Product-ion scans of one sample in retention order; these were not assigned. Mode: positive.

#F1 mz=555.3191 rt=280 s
125.0932 649
133.0871 999
134.1035 612
143.0687 612
143.1075 974
153.0917 662
165.1284 525
178.1636 412
188.0876 412
209.1543 462
218.1375 537
268.1961 412
323.1523 512
347.6551 487
361.1420 412
367.2486 450
392.1333 487
395.2004 550
396.2111 412
485.1293 425
501.3245 537
537.3310 699
539.2535 412
541.3946 512
552.3138 475
553.2802 625
553.3394 750
553.3616 600

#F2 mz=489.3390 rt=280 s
121.1062 94
124.0735 100
127.0756 82
131.0841 85
150.0415 91
172.0952 94
182.1036 85
183.1045 85
202.7814 85
211.1113 109
241.0883 91
247.0891 100
249.1866 109
293.1692 76
299.0735 82
330.1171 100
359.2160 106
365.2039 85
383.2399 103
409.2163 82
410.2643 97
422.7529 103
438.1645 79
446.5164 79
473.3314 97
487.2565 103
487.3088 182
489.3361 999

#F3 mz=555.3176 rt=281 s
87.0458 43
89.0574 69
103.0408 53
135.0730 48
143.1079 83
155.1102 39
163.1166 62
177.1110 38
183.1000 68
187.0981 49
226.0898 41
227.1254 85
245.1393 56
255.1772 39
277.2203 38
291.1478 57
295.2225 43
361.1032 38
383.1679 41
395.2018 58
396.2030 38
478.0013 39
506.1275 38
520.2375 38
552.3090 73
553.2635 70
553.3122 98
555.3137 999

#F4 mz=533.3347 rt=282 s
89.0535 338
115.0759 531
125.0933 251
133.0867 377
146.0937 227
184.0751 579
217.1358 328
221.1374 261
231.1292 299
245.1319 377
249.1410 285
327.1967 241
345.2274 362
355.1890 227
355.2107 256
359.2365 324
369.2309 280
373.2217 999
374.2290 237
387.2373 444
388.2616 299
473.2359 232
497.3095 430
513.2993 241
515.3177 478
518.3231 560
531.2996 719
531.3550 647

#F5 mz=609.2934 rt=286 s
87.0372 147
89.0598 300
109.0733 144
115.0750 104
123.0844 108
126.0969 189
133.0866 114
184.0675 121
227.1337 121
229.1422 127
272.0804 118
325.6849 134
335.1631 121
340.2462 108
359.2124 111
439.2362 166
446.2536 183
489.8335 127
531.0719 121
575.3279 150
589.3464 127
592.3646 111
599.7977 124
605.8903 121
607.3027 294
607.3433 258
607.3943 225
609.2893 999

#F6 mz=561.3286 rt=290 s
115.0738 171
133.0843 304
153.1056 182
171.0988 342
171.1334 201
209.1078 300
213.1149 505
227.1276 908
228.1319 182
229.1324 228
231.1219 331
245.1424 502
355.2103 957
366.2188 175
369.2301 380
373.2263 999
374.2252 448
387.2332 703
401.2159 665
402.2302 182
415.2342 445
416.2408 311
525.3099 479
525.3608 190
543.3118 977
544.3209 433
558.0103 175
559.3209 870

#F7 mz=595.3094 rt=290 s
89.0599 144
91.0540 68
115.0740 77
125.0978 54
153.0906 79
163.1090 56
172.0759 54
177.1112 91
182.1167 54
187.1470 86
219.1260 67
221.1346 74
227.0648 54
241.1668 68
297.2375 63
341.0851 56
349.1875 82
407.2054 81
409.2169 77
416.7021 61
439.2579 98
564.7629 75
592.3641 107
592.4006 186
593.3160 107
593.3634 125
593.4090 144
595.3126 999

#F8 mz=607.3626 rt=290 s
89.0572 87
101.0635 74
115.0635 82
133.0836 102
149.0914 89
176.1130 74
186.0609 89
189.1113 127
193.1177 133
211.0703 82
222.0768 87
229.1454 99
231.1617 82
277.1430 107
279.1889 89
383.7022 82
445.2630 97
445.3717 76
529.2734 87
540.4163 99
590.2755 82
604.3798 102
604.4186 94
604.9634 117
605.2487 120
605.3047 166
605.3988 482
607.3621 999

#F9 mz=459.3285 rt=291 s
100.0765 90
109.0979 107
123.0387 90
140.9812 93
153.0875 107
224.1153 111
232.7626 142
249.0672 97
255.1524 90
288.1532 100
289.2339 97
290.1644 86
296.1481 90
309.1843 86
313.1072 124
314.1278 93
343.2956 107
377.2314 128
381.1476 104
387.2049 86
421.2482 107
446.5274 97
446.9121 118
450.7234 180
457.2542 135
457.3066 207
457.3507 131
459.3301 999

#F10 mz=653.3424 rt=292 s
89.0615 93
97.0618 113
115.0745 95
160.1101 120
178.1213 75
191.1025 70
195.1045 85
223.0984 110
255.0868 78
273.1189 80
274.1432 85
280.1433 115
289.1016 85
307.2485 70
333.2004 75
377.2065 73
398.8762 130
415.2339 70
505.6677 78
552.3011 75
559.3223 88
563.3209 73
650.4161 130
650.9178 100
651.3157 150
651.3915 999
651.4442 118
653.3516 393

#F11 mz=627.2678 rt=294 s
89.0593 144
99.0457 123
209.0418 91
213.0467 94
213.1394 85
227.0542 101
227.1264 155
231.0553 126
234.1472 82
243.9458 82
249.0644 80
289.9298 82
301.0927 119
325.1685 82
363.2021 110
439.1554 229
453.1840 91
457.1703 185
458.1776 82
577.3970 80
623.0339 130
624.0419 896
624.3791 114
624.9954 103
625.0472 311
625.3171 160
625.3679 101
627.2724 999

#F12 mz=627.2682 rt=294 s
115.0722 116
133.0863 116
164.0718 138
171.1393 119
227.0548 168
227.1272 397
231.0496 152
245.0667 193
247.9259 108
255.1493 121
263.0766 119
283.1733 127
293.1684 116
301.0901 149
301.1709 149
342.1381 113
346.8562 110
457.1685 378
471.1980 152
541.2610 110
564.3185 138
593.3047 116
623.0236 132
624.0330 673
624.3063 342
625.3218 315
625.3544 240
627.2676 999

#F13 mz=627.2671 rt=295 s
89.0589 124
102.0720 92
125.0977 169
133.0827 241
173.1095 162
177.1123 158
210.1138 119
227.1250 149
231.0515 124
235.1598 110
245.0701 130
246.9177 137
263.0885 153
330.2072 95
405.1934 81
439.1647 142
441.1692 88
453.1912 90
457.1783 90
465.2995 92
568.9195 81
623.3117 119
623.7175 103
624.0339 999
624.3036 410
625.0438 126
625.3096 425
627.2639 463

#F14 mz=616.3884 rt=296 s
190.1193 251
212.9151 281
232.9213 304
245.9355 999
246.9220 300
247.9332 817
248.9206 205
267.9370 319
268.9840 198
269.9363 315
274.9298 578
287.9416 384
290.9272 300
291.9347 311
292.9225 296
311.9423 220
329.9536 258
331.9542 463
351.1856 224
351.9589 239
393.9729 334
455.9806 262
475.9990 441
477.9885 262
540.0030 551
558.0200 372
613.2858 277
613.3414 228

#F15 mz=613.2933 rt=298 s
89.0589 292
123.0782 160
125.0552 111
125.0949 153
133.0832 120
173.9975 105
187.0785 105
199.0670 114
227.0548 169
239.1389 132
245.0800 247
263.0815 102
276.1671 105
301.0959 129
333.2021 117
337.2102 138
337.6742 108
408.2427 105
425.1848 451
453.1768 169
584.3065 105
595.4097 102
597.3221 105
610.3297 169
611.3007 484
611.3423 373
611.4142 123
613.2902 999

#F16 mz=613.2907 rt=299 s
95.0512 97
115.0783 82
133.0838 85
133.1110 82
166.0821 87
168.1143 99
173.0956 82
227.0611 106
245.0679 92
263.0792 120
283.0814 101
393.7760 87
399.2462 87
425.1347 94
425.1955 224
426.1882 144
441.2449 87
453.1768 137
454.1801 99
471.1977 118
478.7273 90
503.3140 122
547.3510 90
593.3117 245
599.3407 94
611.3029 427
611.7195 90
613.2886 999

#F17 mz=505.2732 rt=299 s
85.1054 69
89.0570 123
125.0946 105
133.0850 116
155.1521 69
165.0909 67
173.0180 78
177.0499 63
179.0986 85
208.1164 92
234.1995 72
277.1141 83
300.1385 87
317.1741 288
323.2061 105
342.1671 80
344.2875 72
359.2552 67
362.2253 76
378.3077 67
417.2219 69
487.3287 76
488.6669 78
502.3498 78
503.2682 136
503.3048 244
503.3531 999
505.2753 863

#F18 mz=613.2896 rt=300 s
79.0533 85
80.0539 70
103.0390 114
116.0913 78
133.0840 192
195.1164 76
225.0466 103
245.0646 118
283.0834 105
285.0155 83
303.1137 107
368.1987 72
373.1860 85
387.1959 80
390.7316 91
393.0152 68
425.1811 303
437.1917 161
449.2781 85
453.1743 142
455.2123 78
471.1709 91
505.1118 70
581.3403 70
610.3840 83
611.2838 105
611.3267 223
613.2919 999

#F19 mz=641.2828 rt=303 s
103.0747 56
124.0785 98
125.0982 61
133.0831 107
173.1168 101
189.1117 56
206.1342 79
209.0444 84
209.1179 56
227.0587 96
227.1274 243
228.1294 120
245.0678 125
263.0807 276
347.1843 75
383.2041 108
432.3050 55
437.2010 159
453.1798 87
464.2702 55
466.2044 61
471.1883 195
472.1999 105
637.8927 85
638.0424 64
638.3925 162
639.3416 209
641.2847 999

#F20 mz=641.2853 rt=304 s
89.0594 84
133.0887 73
143.0612 73
173.1181 78
175.1171 92
185.0780 84
209.0496 134
217.1112 73
223.1504 86
227.0582 218
227.1252 357
245.0712 208
263.0780 185
281.0872 73
283.0849 88
285.0933 75
301.0984 164
401.2184 76
435.1659 84
453.1807 411
454.1795 134
471.1835 162
597.3465 75
638.3856 86
638.8833 73
639.3275 216
639.3962 97
641.2850 999

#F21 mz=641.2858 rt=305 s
89.0579 107
124.0766 74
125.0956 72
133.0854 149
153.1011 67
175.0998 100
177.1144 85
184.0716 64
194.1269 74
227.0551 201
227.1274 210
241.1162 64
245.0697 249
251.1068 63
263.0797 195
264.0908 67
283.0915 78
285.0961 72
335.2260 111
453.1810 351
454.1870 136
471.1879 163
638.3708 129
638.8873 119
639.2803 78
639.3311 196
639.5225 75
641.2859 999

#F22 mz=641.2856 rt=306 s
89.0583 125
103.0755 113
115.0779 93
125.0978 136
127.0929 93
205.1207 93
221.1330 122
227.0548 119
245.0715 244
259.8108 105
263.0789 206
271.1646 105
297.0281 99
311.1959 99
335.2256 107
337.2328 160
397.1508 110
415.2216 99
453.1817 581
471.1856 105
485.2507 110
637.3857 151
637.4668 102
638.3205 134
638.4038 206
639.3380 195
639.3787 224
641.2857 999

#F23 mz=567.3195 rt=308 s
81.0702 110
83.0824 113
149.0583 99
173.0946 127
178.1192 116
193.0988 113
195.1132 113
198.8786 144
206.1376 99
235.0818 110
254.1393 106
271.1045 103
294.9848 113
347.2187 127
367.1631 123
379.2186 127
411.2608 120
447.2603 116
512.3386 120
549.3818 113
551.3147 219
555.0524 130
564.3510 178
564.4037 147
564.6782 110
565.1377 164
565.3387 619
567.3144 999

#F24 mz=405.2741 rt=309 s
81.0699 34
87.0404 48
97.1066 41
122.0212 48
133.1009 42
143.1191 32
164.9799 32
201.1265 33
235.1660 56
277.0364 62
283.7044 36
289.1229 36
293.1465 41
322.0135 32
322.1562 38
349.1794 32
355.1590 44
360.1531 41
361.7054 40
365.1880 34
371.1831 33
378.1372 33
382.1779 33
387.2916 36
403.1573 45
403.2233 70
403.2820 73
405.2730 999

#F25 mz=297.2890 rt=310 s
81.0697 79
107.0821 97
109.0991 88
130.9928 63
135.0800 88
135.1222 97
136.1141 138
149.1323 63
153.1372 88
155.1138 75
162.0596 110
163.1234 66
167.1151 91
181.1613 66
197.1622 72
207.8342 75
220.0430 75
236.1387 63
237.1511 63
241.0402 69
248.0630 91
260.1239 82
279.2333 113
280.2567 75
281.2164 116
291.0304 72
295.2275 122
297.2882 999

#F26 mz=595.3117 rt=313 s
83.0456 141
147.0875 85
165.1154 94
173.1153 88
175.1113 91
177.1090 193
179.1036 97
195.0766 94
250.1590 105
307.1809 88
329.1309 100
345.1664 100
385.2234 91
407.1968 126
407.2711 94
421.2236 100
423.2230 97
437.2031 114
493.4461 108
559.3191 94
578.3488 88
578.3917 94
583.8257 91
592.3690 152
593.3336 328
593.3671 337
593.4159 167
595.3113 999

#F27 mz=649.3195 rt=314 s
83.0503 92
87.0434 199
89.0565 190
131.0578 101
133.0841 168
173.1149 161
218.1219 120
227.1294 180
249.1120 152
256.1115 107
283.1465 101
287.2485 111
335.2126 168
337.1007 168
392.2414 114
407.1814 95
516.7936 104
537.5925 95
570.0178 111
611.2781 133
645.6718 111
646.3704 133
646.4197 259
647.2999 130
647.3541 168
647.3850 262
647.7260 161
649.3209 999

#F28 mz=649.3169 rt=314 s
115.0780 125
124.0777 76
125.0976 107
133.0849 69
134.0907 69
179.1066 72
189.0859 74
245.0690 69
245.1470 69
249.1114 85
253.1446 94
297.1586 74
313.1735 69
363.0000 67
393.2491 72
399.2415 78
461.2117 69
461.2621 105
555.2289 69
569.3246 96
574.9988 78
607.5750 76
643.5709 107
646.4014 85
647.3381 232
647.4208 125
647.7208 96
649.3234 999

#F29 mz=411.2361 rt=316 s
81.0713 75
89.0610 75
105.0666 112
109.0635 85
109.1003 102
112.1173 99
128.0842 75
133.0958 164
135.1174 89
141.1295 85
145.0981 75
149.1316 147
165.1581 78
167.0691 82
167.1003 82
169.0992 92
173.1386 95
211.0926 75
215.1507 82
227.1644 78
235.1645 78
265.1604 92
284.0320 112
350.3114 82
379.3304 92
397.3042 82
409.2998 181
411.2323 999

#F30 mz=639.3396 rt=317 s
89.0568 117
94.0698 123
123.0413 95
133.0869 205
140.0309 95
178.1569 104
180.1050 95
191.1387 95
227.1284 195
267.1296 117
281.1772 107
295.1895 142
297.8503 123
341.8643 123
360.6945 104
388.2324 129
451.2375 205
475.3169 145
600.8590 126
622.3773 101
623.3470 107
623.8694 101
631.3669 117
636.3841 158
637.3133 252
637.3677 507
637.4059 240
639.3307 999

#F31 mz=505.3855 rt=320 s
89.0584 58
95.0834 51
104.0375 49
133.0818 46
145.0999 55
156.0777 77
160.1131 55
183.0950 52
186.0790 51
225.0993 216
278.1124 57
311.7087 48
342.2006 46
342.2603 46
344.1794 48
349.1959 54
350.3160 999
351.3160 194
352.3219 81
354.0898 54
359.1647 54
390.1819 68
406.0687 45
480.4202 46
502.3425 55
503.2966 189
503.3325 306
505.3841 748

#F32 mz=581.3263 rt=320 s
89.0565 160
109.1002 69
125.0991 67
127.8363 67
173.1145 93
175.1222 73
177.1023 69
179.1073 80
181.0853 69
195.0915 73
206.7780 102
252.1452 64
258.9733 75
267.1300 71
283.2733 82
298.6716 73
373.1651 95
393.1982 67
409.2200 84
413.9518 98
421.2119 151
422.4007 69
561.2952 69
577.3237 78
578.7253 78
578.9061 122
579.3482 440
581.3271 999

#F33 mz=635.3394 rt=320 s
89.0588 72
129.0876 81
144.0800 55
146.0930 50
175.0960 48
182.1003 47
191.1350 61
199.1099 52
221.1442 52
227.1917 47
249.1072 85
265.1647 76
319.2282 72
323.1845 64
327.2041 47
409.2286 55
424.2191 51
476.2435 50
511.2592 48
514.2459 59
569.2786 47
574.1035 55
603.2313 50
628.9200 51
632.4821 52
633.3662 143
633.4158 65
635.3380 999

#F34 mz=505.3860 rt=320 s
83.0801 26
94.0732 24
153.1003 27
176.1180 29
181.0821 28
207.1459 32
225.0952 140
226.0940 52
233.0571 27
325.2498 30
331.1620 25
350.3176 500
351.3152 101
359.6774 27
360.2072 27
369.2447 28
371.8637 29
388.0980 27
405.1664 35
415.1941 24
429.9003 27
471.2796 25
475.2722 24
489.3563 27
502.3472 40
503.3372 233
503.8074 41
505.3832 999

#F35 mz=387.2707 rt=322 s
88.0744 71
105.0325 63
114.0560 123
123.0794 82
138.1257 55
160.0599 74
172.1028 60
177.0928 71
177.1220 57
185.0337 63
219.2160 60
239.1791 66
245.1375 68
249.0516 66
273.1356 57
293.1693 96
295.1677 57
297.2306 79
315.1629 90
317.2090 63
359.0958 96
364.1316 66
367.2897 74
368.3125 77
369.2199 66
373.9646 71
385.2919 276
387.2710 999

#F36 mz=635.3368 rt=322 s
97.0586 129
163.0779 113
173.0942 206
235.1510 126
243.1573 120
309.1854 166
318.0867 136
321.1852 123
322.2290 133
335.2278 163
339.1969 123
348.1701 146
350.3133 123
397.3215 126
413.2709 139
442.7648 113
447.2327 159
448.2318 110
457.3351 153
475.2234 126
507.2136 126
523.2798 123
556.3378 149
597.2882 116
633.3029 159
633.3623 475
633.4186 179
635.3435 999

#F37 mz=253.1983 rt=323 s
119.0917 68
127.1113 55
144.0909 60
167.1148 55
181.0739 89
199.9966 63
203.7808 78
220.1272 65
222.1239 65
244.1445 50
244.1905 285
253.1990 999

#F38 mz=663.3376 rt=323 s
89.0623 73
143.1148 75
153.1005 83
167.1052 115
177.1168 118
184.0720 105
209.1566 90
215.1406 83
227.1262 90
249.1096 113
283.1810 118
311.1148 83
311.2160 80
347.1861 130
355.2164 83
423.1735 138
440.1947 98
475.2286 110
525.0298 105
536.3077 95
597.1184 93
611.3716 90
655.7914 135
658.0660 105
661.3421 156
661.3770 153
661.5203 88
663.3371 999

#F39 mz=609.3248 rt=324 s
109.0720 61
111.0407 66
123.0356 57
151.1138 61
154.0863 70
169.0314 70
172.0965 63
193.0820 57
211.0859 83
237.0765 59
284.1838 59
297.2587 72
311.2257 59
339.2711 66
365.2517 68
373.2469 61
399.2424 74
409.2189 93
410.2233 72
421.2200 112
423.2447 87
437.2147 78
497.2609 72
546.4032 57
606.4227 138
607.3256 91
607.4022 133
609.3278 999

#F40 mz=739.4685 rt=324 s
89.0497 99
129.0832 90
133.0882 105
138.0682 84
174.1240 96
175.0736 90
177.1045 156
191.1289 90
201.1241 90
237.1435 108
253.1865 99
287.1378 105
318.3007 123
327.2114 87
422.3138 90
423.2669 90
427.2959 90
433.2596 93
437.2551 129
438.2391 108
483.3613 196
549.3049 108
597.3557 126
721.4775 87
736.4282 178
737.4354 493
737.5017 999
739.4656 692

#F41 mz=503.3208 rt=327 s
136.1005 32
155.1060 47
163.1498 36
167.1599 34
173.0141 34
199.1427 42
225.0957 454
226.1016 49
227.0531 37
259.1364 50
282.2742 47
293.3104 42
299.1642 44
350.3156 999
350.3819 39
351.3210 300
352.3158 34
371.1994 39
441.3374 55
453.3365 54
454.2970 41
457.2059 40
459.3438 35
483.3241 35
501.2841 47
501.3363 226
501.7423 44
503.3263 326

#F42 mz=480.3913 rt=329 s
99.0334 29
114.0598 35
190.0935 32
199.1693 134
200.0994 143
209.1947 31
258.9963 49
263.1989 27
267.1592 29
281.2938 103
282.2971 41
316.1406 31
324.3311 27
337.2729 53
350.3175 667
351.3193 169
380.3719 36
387.1540 62
390.1696 34
405.1647 89
437.1770 28
437.3807 36
460.3172 35
477.3339 41
477.3917 28
478.4046 163
478.8064 35
480.3926 999

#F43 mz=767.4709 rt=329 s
89.0616 57
113.0895 51
141.0942 47
173.1160 67
186.0779 63
227.2028 53
249.0552 46
280.1564 60
287.6829 67
293.2136 50
308.1942 43
321.1634 48
387.2696 46
437.2046 53
448.0395 43
455.1541 44
475.3030 61
483.2039 48
493.0311 48
504.3965 47
621.3749 50
752.7635 46
758.3757 44
764.3803 63
764.4299 61
765.3931 161
765.4344 196
767.4672 999

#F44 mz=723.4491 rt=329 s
89.0614 92
142.0796 151
177.1304 89
184.0754 92
209.1425 178
213.0446 86
221.1397 141
235.0958 86
279.1867 86
285.1760 86
286.1867 101
393.1743 89
408.2195 86
432.2797 101
435.2506 114
493.2864 92
558.3041 108
648.3954 101
659.4127 169
685.2397 92
698.3442 95
719.3431 108
720.3790 160
720.4616 98
721.4066 390
721.4681 95
721.9250 108
723.4446 999

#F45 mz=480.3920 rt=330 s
80.0550 21
115.0768 25
123.0418 22
133.0857 32
156.1348 29
170.0892 21
199.1729 26
200.1026 129
240.2680 24
241.2126 20
241.2584 20
281.2963 133
320.0797 20
328.3166 29
343.1899 21
350.3157 600
350.7959 21
351.3192 109
375.1486 26
387.1579 34
405.1566 49
446.0392 22
460.3689 19
465.2923 28
473.7990 20
478.3704 69
478.4142 95
480.3906 999

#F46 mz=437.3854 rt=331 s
83.0111 12
114.0668 13
139.0876 25
155.0797 13
157.0961 204
158.0916 25
173.1343 17
188.1045 19
200.1381 28
202.1102 16
218.0940 18
221.1326 14
245.1051 13
275.1822 13
281.2913 14
305.1164 13
307.3134 21
325.3190 13
352.3404 16
362.1203 12
405.1673 21
421.3319 15
424.1748 13
435.2259 13
435.2794 31
435.3206 205
435.3657 163
437.3865 999

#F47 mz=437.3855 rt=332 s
81.0697 9
97.0667 10
121.0837 10
133.0878 11
141.0920 8
149.0941 14
151.1027 11
153.0667 10
155.0786 24
157.0958 238
158.1039 22
163.0294 10
200.1373 11
218.0443 9
259.1327 13
325.3198 11
351.3318 11
358.2021 9
359.2620 8
403.2569 8
414.0205 10
433.1756 9
434.8169 10
435.2205 12
435.2783 23
435.3219 162
435.3726 148
437.3850 999

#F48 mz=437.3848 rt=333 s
111.0847 7
133.0841 21
139.0857 21
155.0860 19
157.0965 145
158.0962 11
161.1336 9
163.1193 8
167.0368 7
177.1142 16
178.1162 7
179.1477 8
193.0838 8
198.1288 8
254.2540 8
269.1369 7
279.2281 7
282.2956 9
325.3247 9
335.1783 7
350.2756 9
355.2843 8
363.2831 8
369.1118 8
435.2702 18
435.3162 132
435.3705 106
437.3846 999

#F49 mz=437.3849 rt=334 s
127.1029 8
133.1024 14
139.0855 25
140.0876 10
149.1322 9
150.0890 11
156.0918 10
157.0963 188
158.1022 19
163.1039 8
198.1171 9
200.1361 17
221.1308 8
254.1280 9
281.0581 14
325.3244 40
339.1596 9
365.7824 8
375.0605 9
405.2714 17
418.6552 8
421.3129 8
423.3468 11
434.1955 9
434.8047 10
435.3227 99
435.3677 99
437.3839 999

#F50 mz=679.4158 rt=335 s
89.0623 91
125.0934 70
133.0860 113
143.0697 59
184.0764 127
227.2043 102
245.1390 102
265.1955 61
268.1254 70
309.1691 68
311.1874 59
327.2303 73
337.2145 80
350.1816 104
375.1928 71
442.3037 73
491.3108 284
496.2725 68
520.2615 57
548.3875 70
610.3387 105
635.3178 68
637.3761 66
674.2517 93
677.3577 350
677.4353 198
677.4800 70
679.4208 999

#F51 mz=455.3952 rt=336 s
92.0618 60
125.0057 72
139.0853 78
157.0954 170
174.1251 142
219.1741 59
225.0290 60
245.1668 59
279.1617 55
280.1321 53
280.2238 70
282.2798 597
283.2805 271
284.2836 57
286.2155 66
313.2347 74
314.1599 55
317.2571 66
408.4255 59
419.1770 66
430.1891 55
437.3391 57
437.3880 62
439.3619 76
452.3699 82
453.3612 66
453.8199 64
455.3937 999
